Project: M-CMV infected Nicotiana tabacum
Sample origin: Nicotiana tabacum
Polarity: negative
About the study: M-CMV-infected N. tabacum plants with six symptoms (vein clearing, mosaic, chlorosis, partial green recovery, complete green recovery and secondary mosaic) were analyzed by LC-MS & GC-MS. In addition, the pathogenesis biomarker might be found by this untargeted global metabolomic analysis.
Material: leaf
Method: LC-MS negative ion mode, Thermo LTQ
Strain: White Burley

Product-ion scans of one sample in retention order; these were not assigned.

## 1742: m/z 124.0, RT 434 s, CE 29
[59.8, 2%] / [61.7, 100%] / [79.0, 13%] / [79.7, 86%] / [103.8, 2%] / [104.9, 9%] / [123.9, 48%]

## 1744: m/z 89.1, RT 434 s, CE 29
[58.9, 1%] / [74.9, 1%] / [88.8, 100%]

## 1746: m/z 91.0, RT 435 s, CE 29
[90.1, 12%] / [90.7, 100%]

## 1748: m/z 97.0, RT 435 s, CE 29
[52.8, 3%] / [96.7, 100%]

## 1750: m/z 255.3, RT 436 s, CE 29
[172.2, 4%] / [185.2, 4%] / [190.1, 5%] / [192.9, 5%] / [211.1, 27%] / [212.1, 12%] / [226.3, 12%] / [230.9, 17%] / [234.5, 10%] / [237.0, 34%] / [238.1, 13%] / [240.8, 4%] / [242.0, 3%] / [242.9, 12%] / [244.8, 9%] / [245.5, 7%] / [246.4, 4%] / [255.2, 100%]

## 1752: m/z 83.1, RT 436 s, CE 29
[82.8, 100%]

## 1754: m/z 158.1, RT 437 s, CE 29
[112.0, 2%] / [112.9, 2%] / [114.1, 1%] / [139.0, 1%] / [158.1, 100%]

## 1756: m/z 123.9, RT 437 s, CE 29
[59.9, 3%] / [61.8, 100%] / [77.9, 3%] / [79.6, 80%] / [103.7, 2%] / [104.8, 7%] / [123.9, 53%]

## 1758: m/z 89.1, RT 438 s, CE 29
[87.8, 6%] / [88.8, 100%]

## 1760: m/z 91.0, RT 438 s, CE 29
[70.9, 1%] / [73.1, 1%] / [90.7, 100%]

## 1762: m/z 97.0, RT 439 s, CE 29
[52.7, 3%] / [96.7, 100%]

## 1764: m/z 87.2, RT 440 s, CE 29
[86.7, 100%]

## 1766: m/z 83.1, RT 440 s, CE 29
[81.9, 3%] / [82.8, 100%]

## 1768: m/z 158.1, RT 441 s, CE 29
[110.8, 1%] / [111.7, 2%] / [112.9, 1%] / [113.8, 1%] / [114.8, 1%] / [128.9, 1%] / [139.0, 2%] / [158.1, 100%]

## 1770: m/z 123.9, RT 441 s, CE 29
[61.7, 100%] / [79.6, 66%] / [104.8, 4%] / [123.9, 36%]

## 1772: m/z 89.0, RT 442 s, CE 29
[58.9, 1%] / [88.8, 100%]

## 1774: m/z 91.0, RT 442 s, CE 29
[73.0, 1%] / [90.7, 100%]

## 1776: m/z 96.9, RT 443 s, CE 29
[52.7, 3%] / [96.8, 100%]

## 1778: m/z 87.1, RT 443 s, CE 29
[85.9, 11%] / [86.8, 100%]

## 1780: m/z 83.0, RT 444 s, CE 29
[81.9, 4%] / [82.8, 100%]

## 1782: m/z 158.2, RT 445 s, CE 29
[96.9, 1%] / [111.5, 3%] / [112.9, 3%] / [129.0, 1%] / [139.1, 2%] / [140.0, 1%] / [141.0, 1%] / [158.1, 100%]

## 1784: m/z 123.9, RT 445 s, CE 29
[59.8, 3%] / [61.6, 100%] / [79.1, 8%] / [79.7, 76%] / [90.6, 2%] / [91.9, 3%] / [104.9, 6%] / [123.8, 38%]

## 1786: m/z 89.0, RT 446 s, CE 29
[87.9, 14%] / [88.7, 100%]

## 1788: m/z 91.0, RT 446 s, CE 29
[60.9, 1%] / [72.1, 1%] / [88.9, 1%] / [90.7, 100%]

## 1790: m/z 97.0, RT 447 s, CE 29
[52.7, 3%] / [96.7, 100%]

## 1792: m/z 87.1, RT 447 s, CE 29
[85.9, 12%] / [86.6, 100%]

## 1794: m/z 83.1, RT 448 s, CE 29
[82.9, 100%]

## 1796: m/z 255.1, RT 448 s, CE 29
[164.8, 5%] / [179.2, 3%] / [193.1, 10%] / [196.1, 12%] / [208.2, 8%] / [213.2, 11%] / [215.1, 3%] / [232.8, 6%] / [233.9, 16%] / [234.9, 4%] / [236.0, 11%] / [237.1, 21%] / [238.2, 10%] / [241.0, 43%] / [241.8, 8%] / [242.7, 4%] / [246.8, 5%] / [255.3, 100%]

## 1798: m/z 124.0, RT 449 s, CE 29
[61.7, 100%] / [79.6, 77%] / [105.0, 8%] / [123.8, 33%]

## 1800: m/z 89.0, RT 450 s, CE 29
[70.9, 1%] / [88.8, 100%]

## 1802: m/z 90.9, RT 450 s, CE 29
[71.0, 1%] / [72.9, 1%] / [90.7, 100%]
